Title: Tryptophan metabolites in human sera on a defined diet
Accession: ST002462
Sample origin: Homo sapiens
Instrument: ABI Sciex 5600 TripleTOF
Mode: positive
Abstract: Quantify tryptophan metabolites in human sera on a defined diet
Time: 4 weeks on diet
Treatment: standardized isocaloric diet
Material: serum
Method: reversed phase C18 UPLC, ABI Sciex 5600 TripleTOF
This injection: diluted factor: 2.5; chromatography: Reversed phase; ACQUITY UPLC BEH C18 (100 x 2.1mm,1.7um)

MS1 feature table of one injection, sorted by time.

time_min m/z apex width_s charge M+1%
2.65 98.068 1.2e2 18 - -
2.65 184.905 1.0e2 28 - -
2.65 138.992 9.0e1 21 - -
2.65 188.112 8.5e1 18 - -
2.65 158.019 8.2e1 21 - -
2.65 152.086 7.3e1 14 - -
2.69 98.970 7.0e2 28 - -
2.69 60.048 2.6e2 39 - -
2.69 162.074 1.9e2 14 - -
2.69 146.133 1.1e2 18 - -
2.69 100.120 8.9e1 16 - -
2.69 75.950 7.3e1 28 - -
2.72 208.968 6.7e2 23 - -
2.72 353.362 5.4e2 34 - -
2.72 136.075 5.1e2 32 - -
2.72 190.954 5.0e2 25 - -
2.72 157.982 4.1e2 28 - -
2.72 275.921 3.5e2 23 - -
2.72 128.983 3.3e2 9 - -
2.72 193.143 3.2e2 12 - -
2.72 139.089 2.7e2 7 - -
2.72 175.996 2.4e2 28 - -
2.72 126.972 2.3e2 21 - -
2.72 110.970 2.3e2 25 - -
2.72 293.890 2.3e2 21 - -
2.72 197.112 2.1e2 14 - -
2.72 220.137 2.1e2 28 - -
2.72 209.962 2.1e2 28 - -
2.72 110.070 1.8e2 32 - -
2.72 227.162 1.7e2 14 - -
2.72 213.147 1.6e2 18 - -
2.72 182.100 1.6e2 14 - -
2.72 171.098 1.5e2 60 - -
2.72 140.001 1.5e2 32 - -
2.72 114.066 1.5e2 28 - -
2.72 224.092 1.5e2 14 - -
2.72 295.195 1.4e2 9 - -
2.72 217.884 1.3e2 14 - -
2.72 163.129 1.3e2 41 - -
2.72 83.055 1.3e2 34 - -
2.72 102.963 1.2e2 25 - -
2.72 140.975 1.2e2 23 - -
2.72 181.116 1.2e2 14 - -
2.72 101.948 1.2e2 30 - -
2.72 226.935 1.1e2 18 - -
2.72 139.017 1.0e2 53 - -
2.72 193.940 9.9e1 18 - -
2.72 236.201 9.6e1 18 - -
2.72 132.114 9.2e1 37 - -
2.72 157.101 8.9e1 30 - -
2.72 230.915 8.1e1 14 - -
2.72 219.131 7.9e1 9 - -
2.72 159.130 7.9e1 34 - -
2.72 99.125 7.1e1 7 - -
2.76 122.069 4.7e2 9 - -
2.76 384.352 1.6e2 41 - -
2.76 358.247 1.2e2 28 - -
2.76 281.084 9.8e1 37 - -
2.76 85.948 8.4e1 46 - -
2.76 230.128 8.3e1 14 - -
2.76 197.149 8.0e1 32 - -
2.76 116.983 7.4e1 14 - -
2.80 383.343 1.6e2 16 - -
2.80 183.133 9.0e1 16 - -
2.80 125.109 8.0e1 21 - -
2.84 53.017 3.7e2 32 - -
2.84 161.028 2.0e2 16 - -
2.84 335.169 1.8e2 41 - -
2.84 128.003 1.3e2 12 - -
2.84 183.129 9.0e1 16 - -
2.84 165.080 7.1e1 16 - -
2.88 125.083 5.8e2 12 - -
2.88 143.049 4.8e2 11 - -
2.88 229.094 4.2e2 11 - -
2.88 155.097 3.3e2 41 - -
2.88 141.084 1.6e2 37 - -
2.88 206.971 1.3e2 18 - -
2.88 103.967 1.3e2 34 - -
2.88 168.083 1.2e2 25 - -
2.88 70.997 9.1e1 39 - -
2.88 123.128 9.0e1 39 - -
2.88 211.166 7.9e1 14 - -
2.88 118.134 7.4e1 28 - -
2.99 183.084 1.3e2 21 - -
2.99 221.178 1.1e2 21 - -
3.03 126.103 2.5e2 12 - -
3.03 303.919 1.3e2 44 - -
3.03 213.126 1.2e2 11 - -
3.07 130.077 1.0e3 9 - -
3.07 115.064 2.9e2 9 - -
3.07 91.061 2.7e2 9 - -
3.07 113.070 2.1e2 12 - -
3.07 191.099 1.7e2 9 - -
3.07 214.130 7.3e1 32 - -
3.11 217.129 7.8e2 18 - -
3.11 195.142 4.4e2 9 - -
3.11 166.102 2.9e2 9 - -
3.11 287.197 2.7e2 14 - -
3.11 162.014 2.1e2 14 - -
3.11 130.098 2.0e2 9 - -
